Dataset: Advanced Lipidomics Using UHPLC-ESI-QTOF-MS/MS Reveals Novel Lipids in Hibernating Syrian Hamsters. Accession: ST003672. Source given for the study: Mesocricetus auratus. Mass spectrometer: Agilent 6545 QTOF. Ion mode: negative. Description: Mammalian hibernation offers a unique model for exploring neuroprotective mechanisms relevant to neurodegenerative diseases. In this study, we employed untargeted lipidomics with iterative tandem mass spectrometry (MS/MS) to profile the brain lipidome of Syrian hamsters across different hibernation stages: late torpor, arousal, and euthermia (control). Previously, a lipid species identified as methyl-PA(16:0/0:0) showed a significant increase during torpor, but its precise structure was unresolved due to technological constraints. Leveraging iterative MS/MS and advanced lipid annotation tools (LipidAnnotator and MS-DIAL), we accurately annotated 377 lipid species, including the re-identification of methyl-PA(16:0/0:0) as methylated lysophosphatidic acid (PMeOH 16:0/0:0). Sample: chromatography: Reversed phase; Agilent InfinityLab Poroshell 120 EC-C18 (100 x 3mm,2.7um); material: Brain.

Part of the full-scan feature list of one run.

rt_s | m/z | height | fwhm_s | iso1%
1067 | 205.159 | 6.7e2 | 8 | -
1068 | 773.015 | 6.6e2 | 2 | -
1068 | 983.993 | 6.0e2 | 38 | -
1069 | 146.965 | 1.5e3 | 7 | -
1069 | 501.242 | 6.3e2 | 21 | -
1070 | 390.000 | 6.9e2 | 8 | -
1070 | 157.122 | 5.9e2 | 3 | -
1070 | 501.240 | 5.9e2 | 5 | -
1071 | 213.185 | 6.9e2 | 4 | -
1073 | 485.002 | 8.3e2 | 11 | -
1074 | 551.022 | 1.7e3 | 2 | -
1075 | 95.976 | 8.6e2 | 8 | -
1075 | 938.985 | 6.2e2 | 2 | -
1075 | 101.934 | 3.7e3 | 338 | -
1075 | 608.993 | 1.1e3 | 68 | -
1076 | 773.012 | 6.5e2 | 1 | -
1076 | 232.170 | 6.3e2 | 10 | -
1076 | 89.024 | 1.1e3 | 6 | -
1076 | 288.030 | 6.9e2 | 15 | -
1077 | 729.027 | 9.1e2 | 43 | -
1077 | 676.025 | 8.3e2 | 31 | -
1077 | 880.997 | 7.1e2 | 11 | -
1077 | 896.984 | 6.5e2 | 22 | -
1077 | 882.984 | 6.4e2 | 9 | -
1077 | 898.962 | 6.3e2 | 33 | -
1077 | 757.021 | 2.4e3 | 13 | 22
1077 | 814.988 | 1.1e3 | 122 | 31
1077 | 690.998 | 1.0e3 | 44 | -
1077 | 773.002 | 7.3e2 | 11 | -
1077 | 1088.983 | 6.0e2 | 11 | -
1077 | 841.002 | 3.2e3 | 7 | 24
1077 | 551.026 | 2.3e3 | 67 | 16
1077 | 884.964 | 1.2e3 | 7 | 30
1077 | 964.993 | 9.8e2 | 2 | -
1077 | 839.028 | 7.6e2 | 5 | -
1077 | 715.023 | 6.6e2 | 3 | -
1078 | 717.011 | 2.9e3 | 121 | -
1078 | 923.005 | 2.5e3 | 3 | 26
1078 | 856.973 | 1.1e3 | 116 | -
1078 | 844.949 | 7.2e2 | 52 | -
1078 | 938.989 | 7.2e2 | 4 | -
1078 | 1170.985 | 7.0e2 | 2 | -
1078 | 1046.994 | 6.1e2 | 3 | -
1078 | 429.014 | 2.8e3 | 302 | -
1078 | 554.978 | 5.9e2 | 2 | -
1078 | 924.978 | 1.6e3 | 4 | -
1078 | 512.990 | 6.3e2 | 4 | -
1078 | 430.986 | 6.0e2 | 5 | -
1078 | 941.001 | 2.4e3 | 6 | 19
1078 | 635.008 | 1.1e3 | 63 | -
1078 | 656.975 | 1.0e3 | 3 | -
1079 | 184.896 | 1.6e3 | 3 | -
1079 | 492.969 | 1.4e3 | 4 | -
1079 | 574.972 | 1.1e3 | 3 | -
1079 | 471.002 | 9.1e2 | 4 | -
1079 | 117.019 | 9.1e2 | 8 | -
1079 | 306.996 | 1.3e3 | 3 | -
1079 | 780.965 | 8.8e2 | 3 | -
1079 | 1039.925 | 7.0e2 | 3 | -
1079 | 204.972 | 6.1e2 | 5 | -
1079 | 698.964 | 1.3e3 | 3 | -
1079 | 553.005 | 1.1e3 | 6 | -
1079 | 758.999 | 9.2e2 | 28 | -
1079 | 1020.025 | 1.3e3 | 3 | 24
1079 | 715.973 | 8.2e2 | 6 | -
1079 | 142.940 | 7.1e2 | 2 | -
1079 | 96.975 | 6.5e2 | 3 | -
1080 | 116.929 | 2.9e3 | 12 | -
1080 | 410.966 | 1.4e3 | 3 | -
1080 | 167.975 | 1.0e3 | 5 | -
1080 | 616.961 | 6.6e2 | 2 | -
1080 | 248.070 | 7.5e2 | 2 | -
1080 | 388.999 | 7.3e2 | 5 | -
1080 | 268.928 | 6.2e2 | 2 | -
1080 | 249.067 | 1.5e3 | 2 | -
1081 | 123.968 | 1.6e3 | 5 | -
1081 | 106.989 | 1.6e3 | 2 | -
1081 | 187.014 | 1.5e3 | 3 | -
1081 | 528.958 | 9.7e2 | 3 | -
1081 | 186.017 | 7.7e2 | 3 | -
1081 | 277.098 | 6.6e2 | 2 | -
1081 | 200.945 | 1.4e3 | 3 | -
1081 | 282.949 | 1.3e3 | 4 | -
1081 | 214.049 | 7.6e2 | 3 | -
1081 | 446.957 | 7.4e2 | 7 | -
1081 | 247.979 | 6.4e2 | 4 | -
1081 | 147.004 | 8.7e2 | 8 | -
1081 | 364.952 | 1.1e3 | 3 | -
1081 | 187.097 | 8.2e2 | 12 | -
1081 | 610.961 | 6.5e2 | 4 | -
1082 | 85.008 | 3.3e3 | 5 | -
1082 | 215.045 | 1.3e3 | 3 | -
1082 | 120.923 | 1.2e3 | 6 | -
1082 | 172.998 | 1.1e3 | 4 | -
1082 | 131.034 | 1.0e3 | 5 | -
1082 | 176.843 | 7.4e2 | 6 | -
1082 | 101.061 | 6.0e2 | 8 | -
1082 | 211.062 | 1.8e3 | 5 | 18
1082 | 172.002 | 7.2e2 | 4 | -
1082 | 87.045 | 1.3e3 | 4 | -
